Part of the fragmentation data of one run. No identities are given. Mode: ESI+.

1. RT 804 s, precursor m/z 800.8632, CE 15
110.0713 | 1000 / 127.0876 | 380 / 231.0445 | 469 / 663.5164 | 511 / 682.1615 | 476 / 717.0027 | 454 / 759.9692 | 447 / 777.7467 | 454 / 780.7723 | 444 / 786.0973 | 447 / 793.3666 | 493 / 793.9260 | 377 / 795.8029 | 437 / 798.4128 | 584

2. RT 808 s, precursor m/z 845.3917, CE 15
110.0706 | 788 / 129.1040 | 1000 / 679.3837 | 466 / 744.1487 | 693 / 764.3553 | 442 / 765.2484 | 553 / 782.3875 | 422 / 820.8623 | 498 / 825.2396 | 725 / 827.7758 | 609 / 830.7157 | 428 / 831.4039 | 495 / 832.4307 | 613 / 837.7034 | 451

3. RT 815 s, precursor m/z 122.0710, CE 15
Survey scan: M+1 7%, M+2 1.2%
101.9261 | 174 / 117.6507 | 1000 / 118.2610 | 417 / 118.3585 | 217

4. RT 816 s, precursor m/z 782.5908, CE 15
110.0714 | 1000 / 129.1016 | 520 / 136.0751 | 299 / 186.1228 | 263 / 644.1782 | 242 / 678.1314 | 295 / 721.9808 | 293 / 734.9537 | 261 / 745.4229 | 295 / 758.9390 | 484 / 759.9481 | 310 / 760.6093 | 240 / 768.5626 | 416 / 780.6702 | 330

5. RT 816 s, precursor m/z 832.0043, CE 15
110.0722 | 606 / 129.1020 | 436 / 136.0612 | 323 / 147.0658 | 405 / 207.0311 | 308 / 221.0862 | 554 / 267.0002 | 460 / 281.0500 | 1000 / 341.0142 | 312 / 355.0646 | 513 / 355.0727 | 537 / 356.0710 | 293 / 813.2029 | 341 / 818.2525 | 262

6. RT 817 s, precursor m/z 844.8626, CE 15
110.0718 | 913 / 120.0808 | 503 / 129.1016 | 1000 / 751.2809 | 591 / 783.1893 | 489 / 796.5359 | 374 / 798.1802 | 558 / 801.8521 | 550 / 814.2404 | 468 / 821.0361 | 416 / 824.3716 | 415 / 834.7944 | 432 / 838.9489 | 428 / 841.7313 | 385

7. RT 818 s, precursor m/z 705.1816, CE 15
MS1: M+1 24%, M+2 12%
100.1368 | 10 / 110.0703 | 10 / 129.1011 | 15 / 158.1049 | 11 / 179.8315 | 9 / 184.9746 | 9 / 188.0795 | 9 / 206.8982 | 10 / 240.1835 | 9 / 289.9903 | 12 / 309.7686 | 9 / 344.4043 | 15 / 698.8317 | 9 / 705.1817 | 1000

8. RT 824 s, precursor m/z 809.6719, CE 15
110.0715 | 950 / 120.0808 | 644 / 127.0847 | 461 / 129.1015 | 790 / 129.1058 | 568 / 136.0640 | 424 / 217.1079 | 533 / 749.4300 | 505 / 765.3629 | 640 / 782.0965 | 695 / 786.7960 | 615 / 789.1939 | 472 / 790.1187 | 1000 / 806.1279 | 544

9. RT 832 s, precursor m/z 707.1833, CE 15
101.1412 | 10 / 102.0459 | 6 / 110.0712 | 20 / 119.9244 | 6 / 121.8832 | 8 / 129.1020 | 18 / 130.0520 | 7 / 150.8149 | 7 / 240.1344 | 6 / 542.1822 | 9 / 676.7901 | 13 / 704.8602 | 13 / 705.1810 | 9 / 707.1838 | 1000

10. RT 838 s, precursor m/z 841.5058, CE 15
110.0719 | 804 / 129.1012 | 1000 / 129.1055 | 468 / 130.0498 | 476 / 705.1700 | 447 / 796.8169 | 471 / 825.0107 | 448 / 831.3522 | 500 / 832.6531 | 533 / 837.0863 | 815 / 837.6514 | 481 / 838.7288 | 569 / 838.8827 | 470 / 839.3749 | 691

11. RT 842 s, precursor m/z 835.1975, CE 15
110.0718 | 1000 / 120.0818 | 377 / 129.1022 | 786 / 130.0488 | 318 / 227.0642 | 253 / 281.0499 | 330 / 356.0678 | 400 / 760.4938 | 287 / 776.4066 | 443 / 783.2012 | 285 / 824.5544 | 377 / 826.5785 | 478 / 826.9472 | 255 / 828.2687 | 385

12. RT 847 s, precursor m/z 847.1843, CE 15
110.0709 | 1000 / 120.0807 | 817 / 129.1031 | 937 / 130.0504 | 738 / 136.0753 | 464 / 632.6127 | 437 / 760.4005 | 437 / 778.3809 | 954 / 831.3923 | 385 / 833.0126 | 401 / 842.1125 | 439 / 843.6736 | 415 / 844.1435 | 768 / 844.3868 | 377

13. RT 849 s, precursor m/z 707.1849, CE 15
110.0725 | 16 / 129.1039 | 27 / 130.1051 | 11 / 155.0840 | 12 / 181.0577 | 16 / 195.0741 | 11 / 230.1133 | 13 / 579.3141 | 12 / 590.3007 | 11 / 594.3597 | 18 / 643.8828 | 12 / 646.3265 | 17 / 696.3837 | 13 / 707.1852 | 1000

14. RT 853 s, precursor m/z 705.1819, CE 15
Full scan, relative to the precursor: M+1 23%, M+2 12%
110.0695 | 5 / 543.1304 | 6 / 705.1816 | 1000

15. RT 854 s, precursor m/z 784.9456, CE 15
110.0707 | 580 / 129.1007 | 581 / 155.0839 | 592 / 162.9504 | 596 / 169.1360 | 626 / 201.1254 | 844 / 636.0410 | 561 / 700.9164 | 645 / 727.4824 | 1000 / 728.3901 | 557 / 744.7254 | 539 / 755.4572 | 674 / 776.1838 | 866 / 780.8919 | 561

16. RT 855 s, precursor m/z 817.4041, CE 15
110.0713 | 1000 / 129.1047 | 427 / 701.3224 | 443 / 720.5999 | 460 / 770.0834 | 396 / 773.4113 | 694 / 775.4430 | 426 / 783.1767 | 566 / 784.2085 | 438 / 805.1212 | 461 / 811.3905 | 504 / 813.4431 | 951 / 814.2870 | 464 / 817.3920 | 725

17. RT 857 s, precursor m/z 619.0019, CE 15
112.0847 | 408 / 129.1040 | 364 / 146.0267 | 292 / 194.0707 | 337 / 225.9601 | 474 / 226.0961 | 296 / 292.9573 | 481 / 305.1206 | 286 / 449.3948 | 269 / 454.4401 | 332 / 489.8134 | 271 / 613.9992 | 337 / 618.9930 | 1000 / 619.0088 | 966

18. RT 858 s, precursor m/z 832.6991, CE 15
110.0712 | 183 / 129.1019 | 208 / 136.0751 | 186 / 207.0333 | 160 / 221.0861 | 375 / 267.0014 | 223 / 281.0496 | 361 / 281.0552 | 180 / 282.0496 | 140 / 341.0125 | 193 / 355.0701 | 1000 / 356.0696 | 154 / 357.0669 | 144 / 819.9731 | 171

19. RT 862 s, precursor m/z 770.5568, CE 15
110.0718 | 375 / 129.1019 | 1000 / 130.0509 | 272 / 156.9795 | 278 / 183.1603 | 531 / 226.1174 | 270 / 233.1055 | 271 / 240.1320 | 336 / 658.8339 | 240 / 736.8677 | 283 / 754.4347 | 468 / 763.1499 | 332 / 767.7151 | 256 / 770.5673 | 402

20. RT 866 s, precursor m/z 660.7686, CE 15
129.1035 | 1000 / 130.0527 | 252 / 136.0773 | 201 / 195.0747 | 239 / 226.1183 | 206 / 439.1982 | 246 / 495.2660 | 491 / 613.1355 | 204 / 619.1245 | 342 / 635.1256 | 227 / 649.0894 | 209 / 651.9366 | 291 / 655.5471 | 201 / 656.3564 | 317

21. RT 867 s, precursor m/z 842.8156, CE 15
110.0720 | 635 / 120.0807 | 679 / 129.1034 | 1000 / 136.0737 | 455 / 694.5107 | 563 / 745.5609 | 500 / 751.8252 | 493 / 783.6178 | 554 / 806.8854 | 471 / 810.7812 | 531 / 827.8058 | 480 / 827.9012 | 442 / 840.3589 | 550 / 841.1006 | 706

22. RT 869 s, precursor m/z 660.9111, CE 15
124.8503 | 184 / 129.1020 | 1000 / 156.0070 | 353 / 201.0740 | 191 / 206.2576 | 262 / 212.2654 | 359 / 226.1213 | 241 / 240.1323 | 217 / 291.9338 | 274 / 329.1455 | 183 / 437.1527 | 239 / 495.2617 | 312 / 616.5083 | 192 / 655.9415 | 540

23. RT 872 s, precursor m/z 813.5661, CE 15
110.0717 | 966 / 129.1004 | 885 / 217.1370 | 412 / 442.2041 | 412 / 690.7626 | 406 / 696.7323 | 521 / 740.5011 | 436 / 756.1744 | 426 / 775.7683 | 689 / 784.9465 | 611 / 785.3507 | 1000 / 786.1051 | 410 / 787.2419 | 615 / 798.6763 | 551

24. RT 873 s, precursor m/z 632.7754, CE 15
129.1043 | 120 / 362.0388 | 153 / 377.0553 | 286 / 506.1057 | 138 / 566.7446 | 171 / 575.7476 | 146 / 575.7631 | 167 / 576.2481 | 162 / 576.7598 | 127 / 624.2549 | 179 / 624.2651 | 225 / 624.7524 | 197 / 624.7679 | 171 / 632.7769 | 1000

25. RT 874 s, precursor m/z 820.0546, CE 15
110.0712 | 611 / 119.1278 | 486 / 120.0812 | 976 / 129.1029 | 689 / 136.0763 | 1000 / 201.8013 | 406 / 262.2391 | 571 / 765.7711 | 383 / 768.0627 | 383 / 772.5140 | 916 / 772.9598 | 366 / 774.2286 | 493 / 781.9047 | 463 / 802.1121 | 416

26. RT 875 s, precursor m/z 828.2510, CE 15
110.0718 | 257 / 120.0800 | 366 / 129.1032 | 1000 / 136.0752 | 345 / 614.9661 | 271 / 642.9074 | 230 / 705.0405 | 238 / 743.2154 | 300 / 764.6456 | 238 / 810.4822 | 314 / 818.5914 | 281 / 819.1674 | 257 / 820.3563 | 230 / 826.7089 | 234

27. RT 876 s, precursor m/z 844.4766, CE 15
110.0719 | 906 / 120.0804 | 878 / 129.1007 | 1000 / 129.1060 | 622 / 136.0750 | 729 / 746.5241 | 536 / 763.6526 | 706 / 777.8022 | 667 / 785.3693 | 558 / 789.6529 | 572 / 789.8959 | 547 / 806.2892 | 604 / 816.0980 | 561 / 823.6623 | 538

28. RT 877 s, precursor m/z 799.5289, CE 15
110.0709 | 895 / 120.0820 | 1000 / 129.1009 | 905 / 130.0495 | 555 / 136.0747 | 509 / 201.1217 | 489 / 709.3609 | 529 / 713.5853 | 559 / 721.1422 | 511 / 754.1490 | 496 / 790.4918 | 471 / 792.3867 | 503 / 796.1201 | 495 / 796.3646 | 474

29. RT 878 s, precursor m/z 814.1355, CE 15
110.0719 | 721 / 117.1113 | 542 / 129.1015 | 1000 / 136.0758 | 699 / 140.0491 | 620 / 160.9923 | 562 / 252.0719 | 831 / 615.5286 | 685 / 656.4426 | 559 / 686.1921 | 880 / 767.4758 | 556 / 789.5751 | 999 / 809.1301 | 585 / 811.0497 | 533

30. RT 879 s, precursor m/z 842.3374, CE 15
110.0716 | 759 / 129.1014 | 1000 / 129.1055 | 320 / 136.0773 | 364 / 171.1143 | 298 / 694.2801 | 297 / 777.2322 | 347 / 791.4075 | 298 / 797.9327 | 335 / 808.7278 | 380 / 809.1763 | 320 / 814.1034 | 374 / 816.4107 | 288 / 828.2496 | 438

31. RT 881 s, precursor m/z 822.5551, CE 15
110.0721 | 1000 / 120.0820 | 900 / 129.1019 | 990 / 136.0741 | 806 / 656.1942 | 476 / 668.7513 | 464 / 696.3860 | 555 / 702.7888 | 588 / 720.3950 | 756 / 730.0771 | 562 / 754.4133 | 471 / 792.3669 | 503 / 799.7726 | 490 / 819.1313 | 607

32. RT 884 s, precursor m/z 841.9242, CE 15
110.0725 | 654 / 120.0818 | 812 / 129.1032 | 1000 / 136.0772 | 589 / 237.1871 | 621 / 755.1207 | 737 / 764.3663 | 703 / 797.5406 | 604 / 807.2591 | 596 / 829.4196 | 713 / 836.3036 | 727 / 836.6674 | 900 / 838.1406 | 658 / 838.4336 | 693

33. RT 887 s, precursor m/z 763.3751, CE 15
110.0706 | 971 / 120.0798 | 606 / 129.1020 | 1000 / 136.0780 | 573 / 197.1309 | 445 / 487.2600 | 442 / 588.3254 | 395 / 667.9886 | 429 / 672.3851 | 401 / 682.0573 | 473 / 708.1362 | 411 / 736.5948 | 491 / 753.6443 | 429 / 761.6108 | 482

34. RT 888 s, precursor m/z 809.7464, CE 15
110.0728 | 857 / 129.1022 | 1000 / 136.0762 | 752 / 145.0504 | 516 / 237.1250 | 602 / 718.0031 | 540 / 722.4800 | 595 / 730.0848 | 623 / 733.8625 | 547 / 753.1616 | 502 / 776.4255 | 467 / 796.2089 | 491 / 808.0508 | 585 / 808.2377 | 512

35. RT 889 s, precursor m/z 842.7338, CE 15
110.0711 | 1000 / 120.0822 | 868 / 129.1035 | 548 / 136.0751 | 762 / 630.9064 | 477 / 761.3648 | 527 / 791.1922 | 499 / 792.5206 | 477 / 820.4584 | 596 / 824.4196 | 510 / 825.3836 | 530 / 835.1577 | 467 / 837.0903 | 589 / 840.7937 | 831

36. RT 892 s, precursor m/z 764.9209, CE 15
113.8560 | 298 / 129.1020 | 808 / 130.0504 | 208 / 136.0745 | 326 / 137.1519 | 308 / 612.3738 | 199 / 644.3456 | 247 / 699.9536 | 647 / 725.2793 | 203 / 746.1811 | 302 / 746.4052 | 302 / 751.9944 | 378 / 761.8578 | 479 / 764.9185 | 1000

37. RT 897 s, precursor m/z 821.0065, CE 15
110.0708 | 529 / 120.0814 | 811 / 129.1028 | 575 / 136.0759 | 854 / 734.8947 | 941 / 761.9018 | 494 / 763.2800 | 486 / 767.8123 | 506 / 778.0141 | 427 / 786.3715 | 562 / 810.0209 | 438 / 811.0318 | 1000 / 814.4646 | 511 / 816.6577 | 536

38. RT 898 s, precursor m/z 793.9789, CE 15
110.0728 | 702 / 120.0819 | 815 / 129.1019 | 1000 / 136.0767 | 624 / 621.8357 | 302 / 652.9169 | 469 / 746.3909 | 322 / 747.1680 | 396 / 779.5930 | 427 / 787.4770 | 315 / 790.0881 | 386 / 790.3868 | 376 / 790.7123 | 482 / 792.4180 | 310

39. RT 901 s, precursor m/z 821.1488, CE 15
110.0724 | 614 / 120.0811 | 620 / 129.1028 | 802 / 136.0753 | 509 / 655.7041 | 426 / 656.0340 | 388 / 694.3464 | 565 / 715.3651 | 586 / 721.8824 | 488 / 734.5036 | 595 / 757.6368 | 414 / 774.0898 | 524 / 777.3798 | 1000 / 779.9758 | 465

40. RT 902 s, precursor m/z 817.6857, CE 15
110.0714 | 312 / 120.0818 | 484 / 129.1032 | 1000 / 159.0919 | 267 / 226.1173 | 255 / 644.3582 | 281 / 668.7903 | 239 / 713.6566 | 230 / 731.5557 | 315 / 765.2015 | 253 / 776.3855 | 258 / 788.7087 | 266 / 792.6927 | 233 / 815.1054 | 269

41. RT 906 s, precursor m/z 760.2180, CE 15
147.0666 | 449 / 207.0329 | 309 / 221.0813 | 175 / 221.0880 | 253 / 222.0846 | 198 / 281.0504 | 1000 / 282.0487 | 686 / 283.0493 | 454 / 326.9651 | 190 / 341.0165 | 174 / 342.0153 | 388 / 343.0195 | 235 / 355.0701 | 173 / 760.2257 | 231

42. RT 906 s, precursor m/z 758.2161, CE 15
147.0659 | 321 / 207.0329 | 175 / 221.0847 | 347 / 222.0868 | 103 / 281.0510 | 1000 / 282.0518 | 281 / 283.0483 | 136 / 326.9651 | 234 / 341.0169 | 460 / 342.0165 | 151 / 355.0722 | 141 / 415.0343 | 161 / 429.0903 | 91 / 758.2198 | 115

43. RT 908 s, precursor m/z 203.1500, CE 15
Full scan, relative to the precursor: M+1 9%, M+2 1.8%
102.0449 | 151 / 103.0906 | 177 / 105.9482 | 167 / 114.0158 | 300 / 116.0687 | 170 / 116.0723 | 207 / 118.0997 | 214 / 132.0349 | 208 / 146.9803 | 201 / 155.9646 | 201 / 158.1294 | 1000 / 187.1541 | 203 / 193.8681 | 151 / 203.1489 | 354

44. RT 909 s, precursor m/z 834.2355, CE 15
147.0657 | 259 / 207.0339 | 380 / 221.0827 | 642 / 222.0856 | 206 / 223.0826 | 191 / 266.9987 | 379 / 281.0514 | 1000 / 282.0515 | 366 / 283.0507 | 198 / 341.0158 | 211 / 342.0136 | 181 / 355.0699 | 982 / 356.0697 | 837 / 357.0662 | 428

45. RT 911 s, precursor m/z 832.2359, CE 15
147.0664 | 173 / 207.0326 | 181 / 221.0837 | 478 / 222.0847 | 118 / 266.9994 | 312 / 281.0513 | 695 / 282.0492 | 93 / 283.0463 | 104 / 326.9659 | 119 / 341.0174 | 271 / 355.0684 | 1000 / 356.0659 | 207 / 356.0758 | 95 / 357.0677 | 138

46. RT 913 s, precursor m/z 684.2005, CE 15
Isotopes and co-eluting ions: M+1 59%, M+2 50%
147.0664 | 267 / 207.0323 | 376 / 221.0849 | 474 / 266.9955 | 201 / 281.0518 | 294 / 324.9876 | 203 / 341.0169 | 1000 / 342.0198 | 261 / 343.0171 | 254 / 355.0737 | 194 / 400.9856 | 173 / 429.0833 | 247 / 429.0928 | 179 / 430.0887 | 205

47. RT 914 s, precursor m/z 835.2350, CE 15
147.0656 | 395 / 221.0851 | 868 / 222.0850 | 365 / 223.0832 | 360 / 266.9976 | 404 / 268.9969 | 287 / 281.0515 | 960 / 282.0500 | 361 / 283.0500 | 622 / 341.0177 | 417 / 355.0684 | 1000 / 356.0692 | 727 / 357.0676 | 900 / 835.2405 | 346

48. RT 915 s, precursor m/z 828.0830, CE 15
126.0544 | 275 / 129.1024 | 688 / 268.9844 | 519 / 355.0685 | 312 / 669.3729 | 295 / 721.0068 | 251 / 759.3466 | 244 / 763.3906 | 263 / 802.9783 | 390 / 816.4954 | 246 / 820.2136 | 280 / 823.3657 | 336 / 825.4033 | 577 / 828.0780 | 1000

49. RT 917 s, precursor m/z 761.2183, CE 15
147.0649 | 328 / 207.0321 | 341 / 221.0836 | 586 / 281.0516 | 1000 / 282.0466 | 291 / 282.0543 | 261 / 283.0467 | 900 / 326.9658 | 190 / 328.9605 | 191 / 341.0143 | 194 / 342.0183 | 383 / 343.0186 | 370 / 417.0300 | 201 / 761.2172 | 192

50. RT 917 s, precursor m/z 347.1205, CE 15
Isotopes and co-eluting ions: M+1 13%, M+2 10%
112.0761 | 75 / 120.0389 | 42 / 130.0844 | 55 / 130.0885 | 87 / 136.0623 | 1000 / 144.0983 | 62 / 157.0983 | 54 / 189.1376 | 57 / 207.0669 | 72 / 208.1136 | 38 / 228.0892 | 40 / 247.9858 | 86 / 267.9459 | 99 / 347.1217 | 72

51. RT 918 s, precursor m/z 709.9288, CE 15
129.1016 | 1000 / 157.0953 | 524 / 198.1255 | 297 / 208.1065 | 280 / 213.0883 | 341 / 226.1210 | 319 / 367.1064 | 625 / 470.2127 | 297 / 607.1160 | 406 / 616.1121 | 349 / 633.8257 | 393 / 636.5364 | 542 / 655.7452 | 480 / 661.3609 | 389

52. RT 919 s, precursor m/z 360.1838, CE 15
103.1350 | 267 / 130.0671 | 225 / 146.0598 | 474 / 152.0588 | 209 / 157.0737 | 221 / 174.0363 | 267 / 175.0889 | 207 / 177.0199 | 232 / 251.1080 | 365 / 252.1069 | 254 / 257.0882 | 194 / 268.2988 | 1000 / 284.0834 | 458 / 301.1116 | 207

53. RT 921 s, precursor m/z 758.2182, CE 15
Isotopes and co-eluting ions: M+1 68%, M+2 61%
147.0656 | 262 / 207.0323 | 190 / 221.0839 | 296 / 266.9986 | 121 / 281.0504 | 1000 / 282.0504 | 299 / 283.0481 | 120 / 326.9659 | 162 / 341.0166 | 396 / 355.0686 | 165 / 415.0365 | 186 / 429.0827 | 83 / 503.1045 | 102 / 758.2170 | 84

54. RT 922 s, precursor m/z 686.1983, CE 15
147.0667 | 502 / 207.0327 | 563 / 221.0854 | 831 / 266.9986 | 297 / 267.9991 | 277 / 282.0522 | 307 / 341.0181 | 1000 / 342.0230 | 493 / 343.0178 | 891 / 355.0659 | 262 / 356.0656 | 299 / 429.0891 | 310 / 430.0865 | 533 / 431.0874 | 550

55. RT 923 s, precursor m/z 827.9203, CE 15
195.0775 | 350 / 355.0634 | 601 / 482.0078 | 697 / 729.8655 | 561 / 745.6255 | 437 / 762.4002 | 338 / 770.6648 | 334 / 799.6484 | 381 / 808.8586 | 330 / 818.0072 | 381 / 822.8835 | 475 / 823.4363 | 441 / 825.9856 | 406 / 827.9152 | 1000

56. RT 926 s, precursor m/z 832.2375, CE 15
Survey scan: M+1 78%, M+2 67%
147.0657 | 213 / 207.0323 | 161 / 221.0844 | 449 / 266.9983 | 310 / 281.0505 | 759 / 282.0511 | 197 / 341.0162 | 274 / 355.0685 | 1000 / 356.0696 | 385 / 357.0666 | 177 / 400.9825 | 104 / 415.0345 | 122 / 429.0869 | 107 / 832.2344 | 125

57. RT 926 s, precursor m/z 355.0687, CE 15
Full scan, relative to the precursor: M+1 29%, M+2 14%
158.1416 | 226 / 250.9654 | 1000 / 250.9729 | 191 / 251.9673 | 329 / 252.9685 | 180 / 255.0466 | 197 / 266.9963 | 843 / 267.0057 | 204 / 268.0008 | 263 / 268.9961 | 195 / 285.0082 | 135 / 324.9828 | 145 / 324.9912 | 146 / 326.9645 | 168

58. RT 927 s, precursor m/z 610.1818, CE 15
131.0461 | 139 / 147.0661 | 141 / 221.0845 | 476 / 222.0839 | 167 / 231.0444 | 543 / 250.9699 | 130 / 266.9983 | 684 / 267.9996 | 117 / 268.9920 | 171 / 281.0517 | 506 / 282.0512 | 153 / 355.0686 | 1000 / 356.0669 | 255 / 400.9844 | 339

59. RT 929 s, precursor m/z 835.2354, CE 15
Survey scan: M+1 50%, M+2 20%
147.0665 | 278 / 221.0831 | 709 / 222.0850 | 356 / 223.0797 | 253 / 266.9992 | 449 / 268.9968 | 213 / 281.0509 | 763 / 282.0501 | 500 / 283.0474 | 417 / 343.0142 | 326 / 355.0676 | 1000 / 356.0685 | 597 / 357.0680 | 744 / 358.0686 | 270

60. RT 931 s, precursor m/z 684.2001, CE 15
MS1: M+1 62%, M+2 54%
147.0655 | 224 / 207.0315 | 376 / 221.0850 | 417 / 266.9985 | 329 / 281.0506 | 270 / 341.0161 | 1000 / 342.0103 | 109 / 342.0200 | 183 / 343.0182 | 173 / 355.0686 | 377 / 400.9851 | 126 / 429.0853 | 423 / 430.0888 | 199 / 431.0845 | 153

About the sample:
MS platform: Waters SYNAPT G2-S
